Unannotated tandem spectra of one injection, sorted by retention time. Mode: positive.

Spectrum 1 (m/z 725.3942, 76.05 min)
质荷比	相对强度
311.1315	0.05
333.3154	0.18
339.9722	0.28
351.3361	0.84
361.2889	0.22
362.3548	0.12
364.2604	0.54
365.1957	0.25
537.4695	0.04
568.6460	0.05
605.5239	0.08
624.1180	0.07
627.4847	0.32
631.5488	0.04
664.6566	0.06
666.6688	0.05
667.5284	0.05
679.6349	0.05
689.5737	0.04
690.3888	0.06
706.6968	0.16
708.1027	1.00

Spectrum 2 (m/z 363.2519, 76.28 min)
质荷比	相对强度
99.0634	0.26
148.9611	0.21
195.1104	0.05
247.0483	1.00
265.1074	0.17
303.0266	0.05
305.2293	0.03
307.1670	0.03
327.2555	0.04
345.2013	0.28
346.2114	0.11

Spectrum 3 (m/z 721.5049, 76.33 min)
质荷比	相对强度
184.0650	0.27
335.1736	0.05
457.9114	0.12
477.0107	0.08
531.1804	0.09
578.4601	0.06
579.9783	0.11
580.7101	0.28
587.4692	0.06
606.5453	0.19
623.5746	0.09
643.8065	0.05
645.8224	0.06
659.4894	0.06
661.5826	0.17
662.7131	0.04
664.3531	0.05
675.4521	0.06
687.5193	0.08
702.7775	0.22
703.6311	1.00
704.5840	0.39

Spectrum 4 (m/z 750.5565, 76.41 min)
质荷比	相对强度
361.3068	0.29
364.3049	0.57
365.2720	0.33
366.2736	0.21
385.4255	0.10
386.2557	0.13
387.3570	0.20
390.2023	1.00
477.5090	0.05
609.5256	0.79
652.6049	0.06
680.4656	0.05
691.8699	0.09
692.8861	0.05
705.5195	0.07
707.6284	0.06
708.5807	0.06
715.6718	0.07
732.0726	0.14
732.6747	0.41
733.7114	0.25
741.5829	0.08

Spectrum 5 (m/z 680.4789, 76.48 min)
质荷比	相对强度
434.2214	0.04
464.2196	0.04
489.4678	0.05
524.5593	0.06
550.4689	0.12
568.4081	0.08
595.1943	0.04
601.7374	0.06
603.3591	0.05
606.3660	0.05
607.6726	0.07
619.6372	0.04
620.4371	0.06
622.3529	0.11
623.5181	0.05
624.4689	0.72
636.5460	0.06
645.6149	0.15
648.5802	0.04
653.4567	0.06
662.4628	1.00
663.5392	0.23

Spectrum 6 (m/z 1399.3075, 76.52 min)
质荷比	相对强度
487.2205	0.05
491.6559	0.05
524.5706	0.07
552.6328	0.05
564.7523	0.06
626.6602	0.08
663.5920	0.05
687.6931	0.15
736.7424	0.06
754.7439	0.06
872.9733	0.05
886.4377	0.07
1054.9688	0.05
1094.5454	0.07
1095.7136	0.08
1111.0498	0.05
1200.1292	0.08
1233.3046	0.06
1246.5920	0.06
1301.3699	0.10
1344.4490	0.08
1383.3346	1.00

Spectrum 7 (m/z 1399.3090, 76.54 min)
质荷比	相对强度
429.1884	0.05
491.4710	0.05
527.5417	0.05
536.4763	0.09
545.4451	0.04
842.0260	0.04
940.5546	0.07
969.6283	0.08
1094.9093	0.05
1147.0969	0.10
1176.4972	0.03
1207.7882	0.08
1214.3395	0.06
1282.2037	0.10
1301.1768	0.09
1311.2594	0.07
1339.2820	0.04
1342.5913	0.06
1359.2487	0.11
1381.8719	0.15
1382.6105	0.04
1399.2952	1.00

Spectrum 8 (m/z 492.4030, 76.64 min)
质荷比	相对强度
325.1919	0.03
404.2138	0.02
433.9785	0.03
435.2749	0.03
447.3165	1.00
450.0027	0.02
474.4517	0.16
475.4437	0.14
483.8722	0.02

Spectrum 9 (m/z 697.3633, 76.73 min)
质荷比	相对强度
167.1253	0.05
207.1965	0.06
305.3215	0.13
311.3046	0.30
312.3662	0.07
322.6901	0.06
323.3631	1.00
339.9459	0.39
379.3251	0.05
413.4049	0.07
455.2870	0.05
567.6513	0.05
599.5743	0.45
609.5479	0.07
625.2864	0.05
637.4960	0.08
638.7106	0.05
639.4896	0.05
678.8132	0.17
679.5323	0.35
680.4315	0.93
689.1210	0.05

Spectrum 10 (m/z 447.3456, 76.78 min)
质荷比	相对强度
85.1088	0.12
141.0836	0.65
148.9738	0.06
289.1401	1.00
307.1628	0.31
429.4250	0.05

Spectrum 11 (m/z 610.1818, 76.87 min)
质荷比	相对强度
149.0444	0.20
167.0545	0.02
221.0837	0.30
239.0945	0.13
266.9981	0.04
268.9803	0.02
281.0503	0.16
283.2623	0.11
285.0090	0.29
299.0609	0.15
344.9776	0.03
355.0689	1.00
400.9833	0.10
415.0356	0.08
418.9937	0.05
489.0552	0.02

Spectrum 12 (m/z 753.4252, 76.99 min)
质荷比	相对强度
339.9078	0.06
361.2726	0.42
362.3231	0.13
364.2496	0.40
365.2055	0.16
379.3248	0.37
389.3022	0.13
390.3105	0.11
392.2622	1.00
393.2839	0.47
570.4854	0.03
611.5842	0.03
612.5194	0.07
655.6377	0.09
693.7131	0.11
694.5156	0.70
695.6456	0.05
709.4352	0.14
717.6224	0.05
734.7145	0.24
735.5601	0.27
736.4971	0.17

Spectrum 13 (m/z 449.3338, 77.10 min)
质荷比	相对强度
141.1639	0.17
142.1676	0.25
209.1728	0.07
235.1473	0.07
268.9827	0.10
289.2993	0.08
291.2415	0.34
307.2110	0.09
308.2914	0.10
309.3023	0.21
361.3884	0.08
371.3928	0.08
377.4371	0.11
389.3339	0.22
391.0977	0.17
393.1371	0.08
403.3222	0.09
404.2901	0.07
413.3251	0.08
431.3852	1.00
432.2907	0.36
433.1214	0.09

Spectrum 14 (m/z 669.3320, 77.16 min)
质荷比	相对强度
197.0522	0.04
283.3041	0.21
295.3117	1.00
311.2729	0.24
312.3492	0.16
336.3170	0.05
339.8765	0.15
425.2838	0.04
549.7817	0.06
575.4520	0.04
581.6711	0.07
595.2594	0.06
609.5765	0.09
610.5140	0.04
611.2277	0.07
632.6329	0.06
650.2778	0.06
651.4489	0.41
652.2702	0.59
652.9319	0.04
654.5551	0.04
660.2105	0.07

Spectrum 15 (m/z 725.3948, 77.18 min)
质荷比	相对强度
333.2991	0.16
339.9794	0.12
351.3295	0.65
361.2750	0.12
362.2736	0.23
364.2055	0.45
365.2417	0.25
441.2063	0.05
524.6990	0.08
602.4528	0.05
605.4697	0.10
626.6215	0.13
627.5496	1.00
666.5885	0.10
667.6157	0.04
680.3809	0.06
681.4835	0.11
682.6304	0.15
706.4912	0.18
707.4849	0.47
708.4612	0.46
717.0601	0.05

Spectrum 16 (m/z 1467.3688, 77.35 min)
质荷比	相对强度
347.3121	0.11
395.3012	0.09
409.3626	0.12
464.7143	0.09
546.7118	0.15
590.5065	0.15
820.6400	0.09
832.1884	0.09
849.8492	0.09
859.8888	0.11
899.4128	0.12
1023.8445	0.08
1026.1284	0.11
1227.0709	0.09
1241.4570	0.16
1257.3892	0.11
1369.5992	0.22
1423.6011	0.18
1438.5375	0.16
1450.1770	0.28
1451.3010	1.00
1459.6388	0.13

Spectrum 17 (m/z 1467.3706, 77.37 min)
质荷比	相对强度
327.3466	0.27
416.2652	0.14
483.8703	0.16
733.7040	0.31
780.0543	0.16
873.5431	0.30
895.6763	0.15
932.1726	0.17
1095.9153	0.16
1144.5740	0.25
1185.3268	0.32
1201.2394	0.19
1294.4714	0.26
1368.4596	0.38
1399.5190	0.15
1405.2535	0.35
1406.4814	0.28
1411.7365	0.25
1415.4727	0.66
1450.5046	1.00
1451.4586	0.27
1458.7394	0.25

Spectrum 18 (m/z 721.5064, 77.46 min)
质荷比	相对强度
184.0446	0.66
265.2593	0.14
295.0507	0.16
437.8871	0.15
443.2852	0.13
533.2957	0.14
552.4589	0.15
578.7362	0.15
580.5861	1.00
591.4326	0.24
606.5693	0.30
633.4165	0.27
640.4609	0.16
661.5273	0.46
663.4485	0.23
676.8655	0.16
685.3794	0.15
689.4919	0.18
702.7837	0.46
703.7224	0.68
704.7146	0.79
712.4377	0.18

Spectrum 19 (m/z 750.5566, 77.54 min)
质荷比	相对强度
361.3633	0.29
364.2897	0.44
365.2292	0.33
366.2744	0.21
385.3151	0.10
386.4375	0.10
387.3432	0.18
390.3713	0.91
391.1020	0.05
503.1283	0.04
539.5366	0.05
609.6261	1.00
631.6346	0.06
652.5773	0.05
665.2345	0.06
690.6565	0.07
692.2797	0.04
705.4150	0.09
707.6218	0.17
716.4995	0.04
732.5679	0.60
733.8300	0.07

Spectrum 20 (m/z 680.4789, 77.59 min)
质荷比	相对强度
395.9770	0.03
504.3615	0.05
525.4724	0.06
547.6095	0.03
550.3823	0.03
559.6988	0.04
562.9066	0.04
568.1423	0.10
580.3278	0.04
589.2060	0.03
592.5443	0.06
593.3320	0.03
606.3445	0.08
620.4433	0.11
622.3805	0.09
624.4786	0.54
644.4545	0.05
646.4849	0.03
661.6266	0.07
662.5497	1.00
663.5150	0.55
664.1672	0.06

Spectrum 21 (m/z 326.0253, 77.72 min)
质荷比	相对强度
153.0699	0.02
222.9934	0.02
223.9779	0.05
224.9784	0.45
233.0361	0.05
266.0052	0.39
266.9892	1.00

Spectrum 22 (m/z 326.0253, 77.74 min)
质荷比	相对强度
138.9871	0.03
144.0710	0.02
161.1133	0.02
165.1520	0.03
183.0891	0.04
212.1218	0.03
225.1316	0.03
238.1894	0.09
250.2197	0.04
265.9387	1.00
266.9977	0.43
269.1226	0.04
272.2282	0.03
280.3278	0.03
281.0929	0.03
282.1393	0.05
283.1142	0.04
298.1428	0.02
307.2463	0.04
308.2272	0.30
309.2182	0.14

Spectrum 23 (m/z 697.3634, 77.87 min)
质荷比	相对强度
303.1588	0.06
305.2818	0.12
311.3105	0.42
312.2992	0.09
323.3095	1.00
339.9739	0.30
355.3219	0.09
440.2998	0.05
573.6530	0.06
577.6021	0.08
594.9495	0.06
599.5366	0.97
609.2781	0.08
623.3530	0.04
637.3094	0.16
639.1521	0.07
653.5737	0.10
655.5761	0.07
669.7816	0.05
678.5038	0.15
679.6054	0.29
680.4810	0.62

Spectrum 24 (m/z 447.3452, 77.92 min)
质荷比	相对强度
99.1113	0.12
141.0529	0.55
148.9704	0.05
289.0806	1.00
307.1675	0.30
429.3944	0.07

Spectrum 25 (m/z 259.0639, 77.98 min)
质荷比	相对强度
123.0170	0.04
127.1079	0.05
141.1718	0.06
151.1088	0.04
156.9652	0.15
160.0261	0.03
175.0218	0.16
176.9372	0.03
181.0504	0.03
184.1202	0.04
185.0138	0.15
189.1122	0.04
199.0909	0.15
203.1598	0.04
205.0546	0.04
213.0533	0.59
216.2199	0.04
217.0252	0.10
230.2573	0.12
231.2353	0.10
241.2254	1.00
242.1209	0.14

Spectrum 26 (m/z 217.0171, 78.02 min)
质荷比	相对强度
109.0887	0.07
111.1066	0.05
121.1617	0.10
122.1618	0.03
144.9916	0.15
147.0781	0.13
152.9798	0.05
155.1256	0.52
157.1084	0.77
157.9733	0.03
159.0050	0.14
161.0236	0.04
165.0324	0.03
173.0833	0.48
175.0678	0.08
183.0918	0.07
189.1786	0.20
199.0658	1.00
200.1934	0.04
201.0075	0.05

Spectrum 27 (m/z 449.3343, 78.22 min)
质荷比	相对强度
114.0543	0.48
115.9429	0.58
123.1169	0.87
142.9447	0.61
149.0232	1.00
150.0268	0.96
195.8895	0.57
279.2205	0.63
287.7177	0.59
378.1082	0.54
447.5263	0.60

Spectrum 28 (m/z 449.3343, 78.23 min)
质荷比	相对强度
141.1109	0.15
142.0677	0.11
261.2484	0.05
284.9774	0.05
289.1903	0.05
290.1927	0.22
291.1735	0.14
308.2134	0.15
309.1585	0.10
361.2478	0.05
364.2819	0.05
379.3623	0.05
385.7065	0.05
389.2017	0.19
391.4616	0.12
403.3830	0.06
404.3767	0.07
407.2470	0.07
421.1408	0.07
431.4266	1.00
432.3199	0.11
440.8992	0.05

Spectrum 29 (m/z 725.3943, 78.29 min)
质荷比	相对强度
333.3606	0.08
340.0193	0.06
351.2957	0.55
361.4032	0.08
362.4098	0.20
364.2236	0.57
365.3163	0.37
493.1851	0.07
605.6145	0.12
626.4265	0.05
627.6184	1.00
628.7577	0.04
640.1268	0.09
665.3842	0.07
666.3580	0.11
667.3070	0.04
680.7106	0.12
681.5579	0.29
682.5548	0.17
706.9203	0.29
707.6283	0.34
708.3719	0.27

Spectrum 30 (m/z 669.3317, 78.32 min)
质荷比	相对强度
277.2658	0.07
283.2479	0.21
295.2108	0.55
311.3033	0.29
312.2775	0.07
340.1022	0.12
467.5709	0.06
482.4636	0.05
537.2079	0.04
550.7193	0.19
566.7438	0.05
570.4831	0.08
571.5370	0.08
581.3448	0.07
584.3535	0.09
608.6334	0.07
609.5282	0.10
611.0462	0.26
647.0070	0.05
650.9169	0.22
651.5530	0.33
652.2394	1.00

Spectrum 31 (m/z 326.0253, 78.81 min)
质荷比	相对强度
223.9774	0.05
224.9781	0.37
233.0357	0.03
266.0048	0.40
266.9888	1.00

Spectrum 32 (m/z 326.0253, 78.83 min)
质荷比	相对强度
139.0860	0.03
150.1569	0.03
180.1494	0.04
183.1702	0.03
194.2314	0.03
216.1719	0.03
221.0771	0.03
224.1366	0.03
233.1941	0.04
238.1998	0.03
239.1312	0.03
241.1825	0.04
248.2035	0.03
253.2841	0.03
265.9618	1.00
267.0472	0.44
279.2678	0.07
280.1420	0.03
282.2087	0.05
307.2704	0.14
308.1445	0.48
309.1773	0.17

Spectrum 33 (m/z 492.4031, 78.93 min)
质荷比	相对强度
127.1056	0.02
141.1313	0.02
270.1518	0.04
378.3735	0.02
403.1207	0.03
404.0909	0.03
407.0573	0.03
420.3642	0.02
432.3669	0.09
433.2888	0.03
447.2679	1.00
448.0808	0.02
456.3246	0.04
474.3723	0.28
475.3141	0.15
483.8668	0.04

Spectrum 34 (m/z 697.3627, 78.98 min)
质荷比	相对强度
305.3437	0.09
311.2476	0.18
323.2531	0.59
339.9946	0.16
467.3594	0.03
521.0164	0.03
551.3482	0.03
573.6710	0.05
577.5718	0.13
593.7656	0.03
599.5058	1.00
600.1372	0.04
609.4897	0.03
637.3679	0.12
638.5001	0.03
639.1958	0.08
641.4304	0.07
653.7258	0.04
667.3422	0.07
678.7836	0.22
679.6612	0.36
680.4151	0.34

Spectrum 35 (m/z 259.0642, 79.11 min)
质荷比	相对强度
97.0910	0.04
111.0828	0.05
113.0419	0.05
146.9984	0.05
149.1667	0.07
156.9828	0.11
161.1848	0.06
171.1357	0.04
175.2115	0.25
198.1761	0.04
199.1952	0.15
201.1246	0.07
202.9443	0.04
211.1037	0.06
213.0536	0.55
215.1400	0.11
217.1245	0.23
227.0253	0.08
228.8696	0.13
230.9763	0.19
241.1602	1.00
242.0848	0.23

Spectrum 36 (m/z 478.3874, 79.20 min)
质荷比	相对强度
227.1340	0.08
232.9836	0.08
266.2882	0.15
330.2664	0.13
345.4119	0.08
384.1437	0.08
391.2311	0.13
393.1069	0.20
403.0367	0.10
416.9438	0.10
418.0857	0.29
419.0928	0.23
420.3279	0.43
422.5186	0.08
432.4247	0.11
433.2648	0.44
434.3976	0.15
436.4755	0.13
443.1134	0.12
450.3178	0.09
460.3683	1.00
461.2169	0.85

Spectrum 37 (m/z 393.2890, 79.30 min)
质荷比	相对强度
149.0322	0.15
149.9247	0.08
151.0600	0.10
183.0981	0.07
193.1585	0.09
207.1715	0.08
239.1456	0.07
275.1498	0.07
280.2313	0.24
281.2112	0.19
287.1170	0.07
305.1483	0.11
311.1642	0.08
331.1708	0.08
333.1877	0.28
335.0601	0.15
337.1676	0.11
347.2680	0.16
349.3792	0.14
351.1329	0.13
357.1488	0.10
375.4103	1.00

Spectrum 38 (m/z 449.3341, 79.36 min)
质荷比	相对强度
141.0886	0.16
142.1594	0.18
267.0554	0.06
289.1900	0.08
290.1862	0.21
291.1669	0.17
308.2550	0.18
309.2113	0.06
333.2068	0.06
361.2290	0.05
364.1777	0.05
389.1297	0.53
390.1476	0.07
391.1904	0.14
392.1775	0.07
393.2254	0.10
403.3314	0.10
407.3129	0.08
414.2988	0.07
431.3858	1.00
432.3692	0.24
433.2160	0.15

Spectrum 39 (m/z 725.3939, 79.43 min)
质荷比	相对强度
333.3371	0.08
339.9429	0.10
351.3004	0.55
361.2799	0.09
362.4302	0.04
364.2918	0.31
365.2642	0.16
385.3423	0.04
562.5380	0.04
601.5710	0.04
605.5556	0.14
626.6345	0.09
627.5458	1.00
663.6176	0.04
664.8883	0.11
665.6250	0.04
667.4314	0.12
681.4558	0.31
682.5221	0.19
706.6431	0.19
707.4143	0.33
708.4666	0.25

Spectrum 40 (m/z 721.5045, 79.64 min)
质荷比	相对强度
184.0736	0.20
465.4160	0.30
477.4194	0.21
547.5931	0.20
580.4341	0.90
581.3989	0.15
591.3708	0.25
606.5912	0.53
614.2102	0.18
617.3521	0.17
623.5352	0.29
639.3734	0.17
647.4591	0.15
657.6940	0.22
661.4935	0.40
676.8955	0.22
685.3462	0.39
694.5387	0.38
702.8212	0.45
703.6763	1.00
704.5724	0.55
711.9907	0.34

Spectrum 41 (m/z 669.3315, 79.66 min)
质荷比	相对强度
255.2432	0.05
277.2022	0.15
283.2935	0.45
295.2206	1.00
311.2006	0.39
312.2574	0.12
339.9662	0.38
368.9316	0.06
423.4546	0.10
457.4361	0.05
509.7808	0.06
550.8955	0.16
571.5819	0.15
581.4837	0.12
583.7191	0.14
587.1006	0.06
597.4457	0.05
609.2466	0.16
609.8809	0.06
611.0800	0.23
651.4510	0.76
652.4182	0.66

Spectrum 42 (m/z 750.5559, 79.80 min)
质荷比	相对强度
183.9957	0.05
268.2242	0.05
361.2499	0.36
364.2879	0.43
365.3479	0.44
366.2756	0.26
386.4760	0.22
387.3768	0.24
390.2342	0.94
412.2657	0.08
484.2989	0.05
559.5266	0.05
609.5289	1.00
652.4637	0.22
665.5834	0.10
678.4589	0.07
690.4939	0.09
694.7472	0.06
707.6417	0.37
731.7014	0.06
732.6581	0.69
733.5692	0.15

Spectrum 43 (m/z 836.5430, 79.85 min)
质荷比	相对强度
183.9411	0.08
184.9791	0.03
373.1755	0.03
487.2461	0.03
508.3381	0.07
552.3496	0.10
553.2819	0.07
555.4812	0.03
618.5054	0.03
651.5759	1.00
691.6848	0.04
695.5551	0.06
738.5635	0.04
749.5272	0.08
752.1437	0.04
754.7778	0.04
776.8065	0.04
777.6926	0.07
793.5219	0.05
818.7250	0.03
819.6544	0.03
827.3929	0.02

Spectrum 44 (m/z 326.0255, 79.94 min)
质荷比	相对强度
223.9778	0.04
224.9782	0.29
233.0352	0.02
266.0049	0.40
266.9889	1.00

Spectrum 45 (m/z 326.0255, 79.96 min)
质荷比	相对强度
125.0532	0.08
137.1105	0.05
151.0699	0.03
152.9973	0.04
168.1303	0.04
177.1075	0.03
212.0532	0.04
221.0897	0.04
246.1071	0.04
251.2626	0.03
265.9236	1.00
267.0695	0.43
268.1305	0.11
269.1385	0.03
279.3409	0.03
282.1729	0.03
284.2252	0.05
289.3158	0.04
290.3304	0.06
307.3223	0.16
308.1757	0.37
309.1700	0.17

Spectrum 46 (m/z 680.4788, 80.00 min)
质荷比	相对强度
396.7672	0.10
400.2764	0.05
474.1985	0.10
492.4671	0.11
496.4080	0.06
562.4752	0.08
568.3320	0.13
592.3723	0.06
595.2327	0.07
598.4365	0.08
599.3881	0.06
607.9756	0.08
620.2324	0.14
622.5758	0.08
624.4530	0.47
631.2551	0.06
634.6965	0.06
646.4005	0.10
653.6645	0.11
662.3942	1.00
663.5403	0.58
671.8730	0.06

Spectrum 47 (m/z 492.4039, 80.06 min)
质荷比	相对强度
325.2830	0.03
432.4754	0.07
433.3118	0.04
434.1939	0.03
446.3886	0.06
447.3291	1.00
447.9779	0.03
457.3981	0.04
474.4370	0.17
475.4592	0.08
492.4100	0.19

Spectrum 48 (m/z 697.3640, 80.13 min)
质荷比	相对强度
305.3710	0.11
311.2903	0.33
312.3141	0.04
323.2984	0.44
339.8647	0.13
507.3984	0.05
565.8676	0.05
573.5857	0.03
577.5661	0.20
593.2872	0.03
599.4795	1.00
609.5319	0.05
615.1508	0.05
623.5906	0.05
626.4476	0.03
635.5948	0.05
637.3337	0.13
639.2488	0.05
649.1740	0.04
679.1208	0.32
680.4061	0.71
688.6971	0.03

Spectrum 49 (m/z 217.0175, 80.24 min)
质荷比	相对强度
114.0783	0.12
115.1419	0.03
120.9699	0.07
130.9886	0.05
143.1680	0.05
147.1516	0.06
155.0359	0.29
157.1487	1.00
158.0808	0.11
159.9174	0.05
161.0037	0.02
172.9781	0.61
174.9586	0.12
185.1506	0.12
199.1355	0.77
199.9981	0.47

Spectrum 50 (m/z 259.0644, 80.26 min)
质荷比	相对强度
93.0255	0.06
113.0525	0.11
125.0308	0.07
126.0746	0.09
131.0568	0.09
149.1876	0.06
153.9077	0.06
156.9965	0.30
173.0181	0.06
174.2151	0.15
175.1658	0.08
189.2140	0.07
198.8923	0.68
200.9611	0.31
203.0537	0.21
213.0947	0.86
215.2397	0.11
216.9257	0.99
223.0957	0.18
231.1231	0.35
241.1648	1.00
242.1113	0.41

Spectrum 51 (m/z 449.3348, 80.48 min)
质荷比	相对强度
123.1167	0.55
149.0227	1.00
150.0280	0.59
193.0395	0.41
210.0484	0.49
244.8165	0.44
330.8587	0.55
332.7178	0.49
410.7840	0.43

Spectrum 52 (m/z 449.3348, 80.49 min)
质荷比	相对强度
141.1412	0.23
142.1291	0.05
255.0958	0.04
289.1298	0.05
290.1262	0.11
291.1909	0.27
300.9271	0.03
303.1855	0.04
308.2146	0.04
309.1598	0.09
337.0352	0.04
364.0338	0.07
364.8964	0.04
367.1517	0.11
375.2996	0.04
387.1554	0.05
389.2357	0.31
390.3796	0.05
391.3130	0.07
407.1837	0.06
431.3992	0.61
449.3296	1.00

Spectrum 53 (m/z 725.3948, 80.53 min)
质荷比	相对强度
333.2898	0.20
339.9936	0.09
351.3949	0.46
361.2523	0.07
362.2260	0.05
364.3213	0.34
365.2624	0.25
604.9676	0.07
605.6458	0.15
627.6321	1.00
628.6191	0.06
640.3948	0.06
643.1980	0.07
651.5044	0.07
665.2828	0.11
666.6346	0.08
679.8177	0.06
681.4957	0.28
682.7112	0.13
706.6372	0.17
707.5510	0.48
708.3875	0.38

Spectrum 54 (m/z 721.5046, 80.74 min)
质荷比	相对强度
184.0971	0.33
343.0475	0.13
443.3578	0.16
533.2895	0.15
551.1859	0.12
576.5432	0.14
579.5686	0.18
580.6225	0.68
587.2914	0.13
595.3522	0.12
606.6426	0.34
623.5847	0.40
633.5012	0.12
636.2586	0.21
660.7172	0.21
661.5315	0.57
663.3267	0.37
675.4987	0.16
677.1356	0.36
686.3613	0.21
703.4730	1.00
704.3296	0.42

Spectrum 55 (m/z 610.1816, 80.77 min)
质荷比	相对强度
147.0659	0.02
149.0448	0.21
167.0554	0.03
221.0840	0.33
225.0416	0.03
239.0947	0.12
266.9987	0.03
281.0505	0.15
283.2628	0.11
285.0090	0.30
299.0613	0.19
344.9753	0.04
355.0695	1.00
400.9836	0.11
415.0345	0.09
418.9947	0.06
489.0564	0.02

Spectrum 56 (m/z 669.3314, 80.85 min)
质荷比	相对强度
283.2178	0.33
293.2515	0.17
295.3091	1.00
311.3362	0.66
312.2911	0.41
339.9911	0.46
349.2391	0.16
391.1094	0.18
483.3378	0.14
537.3560	0.14
549.7164	0.18
571.6495	0.22
584.2574	0.22
608.5946	0.22
609.3807	0.24
610.6871	0.78
611.5237	0.31
613.2788	0.14
625.0345	0.18
650.7382	0.37
651.4567	0.85
652.4094	0.93

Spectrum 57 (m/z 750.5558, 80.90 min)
质荷比	相对强度
184.0528	0.11
361.2433	0.13
364.2512	0.28
365.2264	0.40
366.2656	0.10
385.2714	0.06
386.2957	0.11
387.3206	0.18
390.2162	1.00
609.5900	0.88
627.8398	0.07
652.4351	0.11
665.4166	0.06
690.6942	0.06
691.8486	0.12
692.6459	0.08
707.5894	0.37
715.3547	0.09
731.8998	0.07
732.5573	0.40
733.5729	0.14
741.1615	0.05

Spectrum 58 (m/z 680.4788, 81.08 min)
质荷比	相对强度
365.3265	0.06
389.3804	0.06
438.3319	0.07
439.2838	0.08
451.1194	0.12
525.5269	0.06
552.2808	0.07
568.3491	0.13
592.5177	0.06
595.2047	0.28
604.3646	0.10
607.2065	0.09
608.4413	0.07
619.5330	0.07
620.3347	0.18
622.0937	0.09
624.5260	0.58
629.5905	0.09
645.3654	0.07
662.4119	1.00
663.5809	0.34
671.5072	0.06

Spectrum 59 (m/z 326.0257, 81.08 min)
质荷比	相对强度
153.0696	0.05
222.9935	0.03
223.9777	0.08
224.9783	0.72
233.0357	0.09
251.0464	0.04
266.0050	0.40
266.9890	1.00

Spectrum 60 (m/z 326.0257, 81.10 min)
质荷比	相对强度
95.0127	0.05
151.0805	0.04
171.1683	0.04
182.8514	0.04
193.1072	0.05
209.0764	0.04
212.0282	0.05
222.0972	0.04
228.8377	0.06
237.1185	0.04
238.1024	0.06
263.1526	0.04
264.9081	0.06
265.9288	1.00
266.9918	0.24
268.1359	0.07
280.1585	0.09
284.3407	0.08
290.1172	0.06
307.1876	0.29
308.1202	0.64
309.1566	0.23

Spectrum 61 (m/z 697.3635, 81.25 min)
质荷比	相对强度
305.3215	0.06
311.1989	0.21
323.3397	0.52
339.9416	0.11
387.3416	0.04
469.3373	0.04
527.1725	0.03
573.5208	0.05
577.6329	0.13
599.6170	1.00
601.0452	0.03
612.2222	0.04
615.1232	0.04
623.3987	0.07
637.1401	0.12
639.3508	0.06
641.4608	0.04
654.6965	0.03
655.4745	0.04
656.1190	0.03
678.7363	0.13
680.0820	0.54

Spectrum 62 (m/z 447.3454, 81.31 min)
质荷比	相对强度
99.0733	0.12
141.0367	0.77
148.9933	0.02
288.2818	0.08
289.1066	1.00
307.1154	0.30
429.3156	0.11
430.2228	0.04

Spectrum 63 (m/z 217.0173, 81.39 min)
质荷比	相对强度
107.0995	0.03
122.9861	0.04
143.1295	0.03
147.0267	0.12
157.1051	0.54
157.9298	0.02
173.0688	0.32
175.0558	0.10
175.9883	0.04
189.2004	0.18
199.0427	1.00
200.0602	0.09

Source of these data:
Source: Mus musculus
Instrument: LTQ Orbitrap Velos
Sample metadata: extract: MPLEx chloroform/methanol, lipid phase; material: brain cortex; time: 1 days; treatment: mock (PBS); method: LC-MS/MS lipidomics, positive mode, C18 150 mm; strain: C57BL/6J
Data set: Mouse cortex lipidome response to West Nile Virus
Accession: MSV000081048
